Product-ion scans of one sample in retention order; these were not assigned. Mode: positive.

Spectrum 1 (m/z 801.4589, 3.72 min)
70.032 12
169.112 93
170.116 14
183.129 41
197.109 37
211.125 34
338.124 62
339.134 12
342.229 82
343.235 18
409.203 54
410.203 14
437.197 100
438.200 24
522.284 11
550.285 22
551.288 19
607.310 19
681.428 12
681.919 13
683.400 10
799.487 13

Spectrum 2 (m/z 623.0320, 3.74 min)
269.925 5
287.936 4
289.930 7
329.948 4
331.944 13
333.940 4
351.952 8
353.945 5
373.956 5
393.964 23
395.958 4
413.971 16
415.967 15
455.983 21
457.978 6
475.990 22
477.985 39
478.983 4
540.004 100
541.007 11
558.015 33
623.032 98

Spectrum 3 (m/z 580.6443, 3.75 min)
70.032 39
72.048 16
84.013 17
86.066 73
118.059 27
167.061 16
169.113 100
195.059 19
197.110 21
213.068 19
231.154 46
338.123 18
409.202 14
424.209 26
478.228 19
500.280 21

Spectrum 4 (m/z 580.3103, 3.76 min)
70.031 37
72.048 17
84.013 19
86.066 85
118.060 43
167.060 28
169.112 100
195.057 31
197.112 40
213.070 40
231.154 65
241.066 22
338.126 20
424.209 57
478.231 20
499.238 18
500.281 21
514.270 23
522.785 18

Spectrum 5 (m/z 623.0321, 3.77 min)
269.923 5
287.935 5
289.931 9
290.916 5
291.927 4
329.949 4
331.944 13
351.951 10
353.947 5
373.956 5
393.963 26
413.971 15
415.967 16
455.983 23
457.980 7
475.989 24
477.985 41
478.982 5
540.004 99
541.006 11
558.015 33
623.031 100

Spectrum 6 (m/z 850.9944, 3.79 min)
70.032 10
86.065 22
169.113 51
183.129 29
197.110 11
211.127 31
231.154 59
232.156 10
310.201 8
324.220 16
338.125 49
409.202 54
410.203 12
437.198 100
438.199 23
441.301 41
442.308 8
550.284 32
551.290 13
607.306 15
630.840 7
631.340 9

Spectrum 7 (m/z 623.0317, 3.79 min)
269.924 5
287.936 5
289.930 8
290.915 5
291.927 5
331.944 12
351.951 9
353.947 5
373.956 5
393.964 22
395.960 4
413.970 15
415.966 15
455.983 19
457.978 7
475.990 22
477.986 37
478.981 4
540.004 100
541.005 10
558.015 32
623.031 97

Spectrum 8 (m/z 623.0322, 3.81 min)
269.924 6
287.935 4
289.931 9
290.915 5
329.948 5
331.944 13
333.940 5
351.952 10
353.947 5
373.957 5
393.964 28
395.960 4
413.971 16
415.967 14
455.982 21
457.978 7
475.990 23
477.985 38
540.004 99
541.006 10
558.015 34
623.032 100

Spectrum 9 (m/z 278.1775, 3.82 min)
91.024 44
105.042 53
115.027 13
117.043 62
129.045 25
141.046 8
155.063 37
178.057 28
179.065 33
191.067 100
192.072 24
193.081 15
203.067 33
204.074 29
205.083 52
206.086 7
217.084 11
218.092 69
219.095 11
233.116 66
234.120 9
278.177 25

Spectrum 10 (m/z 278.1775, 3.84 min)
91.024 49
105.042 60
115.027 14
117.043 66
129.045 27
141.046 10
155.064 42
178.058 30
179.065 37
191.066 100
192.072 27
193.081 16
203.068 38
204.075 35
205.083 53
206.087 9
217.084 12
218.092 67
219.094 9
233.117 58
234.121 10
278.177 25

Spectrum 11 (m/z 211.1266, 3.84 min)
70.032 56
72.012 14
86.066 21
92.991 7
96.051 8
98.031 57
98.947 11
110.034 7
112.001 12
114.064 30
122.058 7
126.051 7
138.104 48
148.985 9
150.913 7
153.045 15
154.051 100
155.057 9
155.133 14
166.100 7
183.129 12
211.126 54

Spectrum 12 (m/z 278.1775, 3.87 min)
91.024 42
103.026 8
105.042 55
115.027 15
117.043 65
129.045 26
141.046 10
155.063 41
178.057 30
179.066 34
191.066 100
192.073 25
193.082 16
203.068 40
204.074 27
205.082 50
217.084 15
218.092 55
219.095 8
233.115 54
234.119 10
278.177 24

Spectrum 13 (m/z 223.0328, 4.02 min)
98.945 5
112.964 7
130.977 11
132.987 5
148.991 10
151.000 6
169.016 11
190.982 70
192.980 8
194.979 6
207.014 66
208.014 14
208.994 100
209.996 18
210.991 11

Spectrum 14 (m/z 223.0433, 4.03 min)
73.015 7
97.989 4
98.946 4
112.965 8
130.978 5
132.988 6
151.001 5
162.944 4
164.964 7
169.014 7
170.996 5
178.942 4
190.982 74
191.984 11
196.956 8
198.971 4
207.015 72
208.014 10
208.994 100
209.995 17
214.972 4

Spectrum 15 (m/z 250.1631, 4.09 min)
98.946 18
112.964 22
116.960 8
130.977 100
131.978 7
136.993 5
148.989 56
191.001 8
209.013 20

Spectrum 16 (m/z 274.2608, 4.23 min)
70.032 5
85.070 2
88.045 8
98.946 2
102.063 3
106.058 9
148.990 4
212.220 5
212.988 2
230.233 3
235.152 3
256.249 18
257.253 2
274.261 100

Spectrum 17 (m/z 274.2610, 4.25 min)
70.031 5
88.045 11
102.064 2
106.059 8
130.977 3
191.066 3
212.990 2
230.233 3
235.152 4
256.251 14
257.252 4
274.261 100

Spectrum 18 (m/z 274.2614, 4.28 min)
70.032 8
88.046 15
98.947 4
102.064 5
106.058 4
116.959 5
117.043 4
130.979 5
148.987 6
193.071 4
212.989 5
230.231 5
235.152 4
256.248 25
257.256 4
274.260 100

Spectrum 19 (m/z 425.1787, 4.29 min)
82.949 6
98.947 17
112.964 18
130.976 100
148.990 68
167.002 23
167.979 6
245.920 5
247.918 5
269.923 7
289.932 9
290.912 8
292.913 6
309.946 7
311.936 7
331.943 14
351.946 8
353.952 5
373.957 7
393.964 14
413.969 7
415.965 10

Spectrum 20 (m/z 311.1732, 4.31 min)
83.017 2
98.946 4
109.000 3
111.017 6
121.075 2
125.034 5
148.989 2
149.075 2
153.031 24
154.034 2
177.071 2
181.101 5
191.004 4
191.087 23
192.089 3
209.100 100
210.104 8
216.951 2
237.095 17
255.105 3
309.318 2

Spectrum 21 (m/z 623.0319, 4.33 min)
269.924 6
287.935 5
289.931 9
290.915 6
291.927 5
331.944 15
333.940 5
351.951 11
353.947 5
373.956 5
393.964 27
395.959 5
413.970 17
415.967 15
455.982 23
457.980 6
475.990 25
477.985 41
540.004 100
541.007 12
558.015 33
623.032 93

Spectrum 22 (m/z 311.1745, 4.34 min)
95.057 3
109.001 5
111.018 12
121.076 3
125.036 4
130.977 4
135.019 5
145.078 3
148.988 2
149.070 2
153.032 32
154.036 4
163.089 4
176.057 3
181.032 4
181.104 7
191.088 20
192.093 2
193.062 3
209.099 100
210.101 3
237.097 9

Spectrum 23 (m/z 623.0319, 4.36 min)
125.966 4
269.923 5
289.931 8
290.915 5
291.927 4
331.944 13
333.941 4
351.951 11
353.947 5
373.956 5
393.964 25
395.959 4
413.970 14
415.966 15
455.983 20
457.979 7
475.990 24
477.985 38
540.004 100
541.006 11
558.016 32
623.032 100

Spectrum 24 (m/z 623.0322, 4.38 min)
125.966 4
269.924 5
287.936 5
289.931 8
290.916 5
331.945 13
333.941 5
351.952 9
353.947 5
373.957 4
393.963 25
395.959 5
413.971 16
415.966 15
455.983 21
457.979 7
475.989 25
477.986 39
540.004 100
541.005 10
558.015 32
623.032 98

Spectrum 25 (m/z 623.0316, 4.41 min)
269.923 5
287.935 5
289.932 8
290.915 6
311.937 5
329.948 5
331.943 16
351.952 10
353.946 5
373.957 5
393.964 25
413.969 15
415.967 15
455.983 21
457.978 7
475.989 24
477.985 40
478.984 5
540.004 100
541.007 11
558.015 35
623.031 100

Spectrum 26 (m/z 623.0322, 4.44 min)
125.966 4
269.924 6
287.936 5
289.931 8
291.927 4
331.944 15
333.939 5
351.952 10
353.947 6
373.956 5
393.964 25
395.960 6
413.970 17
415.966 14
455.983 21
457.978 7
475.989 23
477.986 39
540.004 98
541.006 10
558.016 32
623.032 100

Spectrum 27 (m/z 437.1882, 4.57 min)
130.977 8
148.985 3
303.107 6
375.184 3
397.172 16
398.177 8
415.183 7
437.187 100

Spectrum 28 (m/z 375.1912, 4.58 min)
126.998 2
130.977 9
148.989 5
154.993 5
162.083 2
179.032 10
194.058 3
195.068 6
211.061 16
223.033 4
287.099 2
302.129 4
319.128 8
320.130 3
343.163 63
344.169 11
358.187 100
359.189 15
360.189 6
375.191 78

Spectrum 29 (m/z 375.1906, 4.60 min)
112.966 3
126.995 3
130.978 13
148.989 7
149.073 3
154.994 5
161.075 3
179.032 9
195.066 6
211.061 22
223.033 3
287.095 3
302.122 5
315.123 3
319.125 12
343.163 65
344.164 17
345.164 5
358.188 100
359.192 23
360.192 6
375.191 89

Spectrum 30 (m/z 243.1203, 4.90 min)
98.032 9
98.947 100
100.948 7
103.027 9
116.959 30
120.053 21
124.061 7
134.971 11
154.051 22
195.001 5

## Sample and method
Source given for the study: Skin microbe isolates
Mass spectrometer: impact HD
Medium: TSB
Setting: human skin isolate
Extract: SPE HLB, 100% MeOH elution
Material: culture extract of skin isolate
Study: Human Skin Microbiome Isolates
